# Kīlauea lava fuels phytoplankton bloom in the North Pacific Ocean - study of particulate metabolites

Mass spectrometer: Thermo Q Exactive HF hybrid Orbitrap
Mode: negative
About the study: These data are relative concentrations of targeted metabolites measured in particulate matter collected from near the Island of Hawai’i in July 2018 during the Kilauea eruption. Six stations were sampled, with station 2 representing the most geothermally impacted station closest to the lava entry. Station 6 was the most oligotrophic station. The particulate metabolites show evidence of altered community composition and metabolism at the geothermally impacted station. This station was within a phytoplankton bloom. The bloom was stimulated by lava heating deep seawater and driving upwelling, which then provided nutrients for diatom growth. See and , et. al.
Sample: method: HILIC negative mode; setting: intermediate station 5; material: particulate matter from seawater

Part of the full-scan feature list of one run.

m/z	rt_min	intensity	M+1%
190.9183	13.81	7.9e4	-
283.6298	13.83	8.7e4	-
61.1145	13.84	2.3e5	-
181.0139	13.84	7.4e4	-
103.0026	13.86	3.1e5	-
61.0105	13.86	1.2e5	-
115.0027	13.87	1.1e5	-
76.9969	13.87	6.0e4	-
61.0078	13.89	1.2e5	-
218.9698	13.90	8.6e4	-
259.0135	13.93	7.3e4	-
199.1700	13.93	6.1e4	-
134.8938	13.95	7.7e4	-
133.0175	13.96	1.0e5	-
92.0495	13.98	1.7e5	-
60.9672	13.99	2.0e5	-
193.9729	13.99	7.4e4	-
60.8695	14.01	2.5e5	-
250.9228	14.01	1.2e5	-
326.8761	14.01	5.5e4	-
61.0023	14.03	2.8e5	-
355.8710	14.03	6.0e4	-
136.8621	14.03	5.7e4	-
176.9563	14.04	1.5e5	-
227.7554	14.04	1.2e5	-
164.9389	14.04	9.0e4	-
284.2683	14.04	9.0e4	-
89.0233	14.04	8.1e4	-
84.0079	14.04	7.4e4	-
61.0359	14.06	1.8e5	-
162.9762	14.06	7.9e4	-
142.9164	14.06	7.6e4	-
198.9676	14.06	6.4e4	-
270.0663	14.07	9.3e4	-
560.8768	14.07	8.5e4	-
150.9587	14.12	1.6e5	-
289.0336	14.12	1.5e5	-
105.9349	14.12	1.1e5	-
312.8974	14.12	9.9e4	-
157.9972	14.12	7.2e4	-
138.9135	14.13	1.0e5	-
312.3974	14.13	6.2e4	-
227.7541	14.15	1.3e5	-
61.0095	14.15	1.1e5	-
212.8346	14.15	1.1e5	-
61.0104	14.16	1.3e5	-
134.9597	14.18	1.2e5	-
140.9648	14.18	9.0e4	-
161.9794	14.18	5.5e4	-
60.9735	14.20	1.4e5	-
129.0912	14.20	8.4e4	-
218.9698	14.20	8.1e4	-
154.9465	14.20	5.8e4	-
148.1125	14.20	5.5e4	-
149.9619	14.23	1.7e5	-
114.9352	14.24	3.3e5	-
60.9571	14.24	1.6e5	-
311.8976	14.24	1.1e5	-
213.0737	14.26	2.1e5	-
127.8964	14.26	2.0e5	-
61.0269	14.26	1.7e5	-
312.8976	14.26	7.3e4	-
169.1227	14.26	6.9e4	-
228.9274	14.27	6.7e4	-
164.9388	14.30	9.9e4	-
270.0662	14.30	9.3e4	-
109.0397	14.30	7.3e4	-
106.0400	14.32	3.2e5	-
174.9406	14.32	1.6e5	-
118.0403	14.32	4.8e4	-
114.9352	14.34	3.3e5	-
104.9853	14.34	1.6e5	-
84.0080	14.34	5.7e4	-
116.9335	14.35	1.9e5	-
223.0458	14.35	1.9e5	-
184.0070	14.35	1.1e5	-
199.1700	14.37	7.9e4	-
193.9730	14.37	6.4e4	-
172.9575	14.37	6.1e4	-
61.0169	14.40	2.1e5	-
212.8346	14.40	9.5e4	-
192.9720	14.41	2.5e5	-
157.1227	14.43	2.2e5	-
149.0084	14.43	1.6e5	-
311.8978	14.43	9.0e4	-
60.8695	14.44	3.3e5	-
214.0817	14.44	2.3e5	-
348.8812	14.44	9.4e4	-
109.0397	14.46	6.1e4	-
160.9786	14.47	2.8e5	-
61.0106	14.47	1.1e5	-
214.0798	14.49	2.2e5	-
115.0026	14.49	7.9e4	-
61.0040	14.52	9.4e4	-
210.0593	14.53	2.4e5	-
180.9120	14.55	3.3e5	-
115.0754	14.55	2.8e5	-
213.0733	14.56	3.3e5	-
60.8695	14.58	3.0e5	-
214.0811	14.65	3.2e5	-
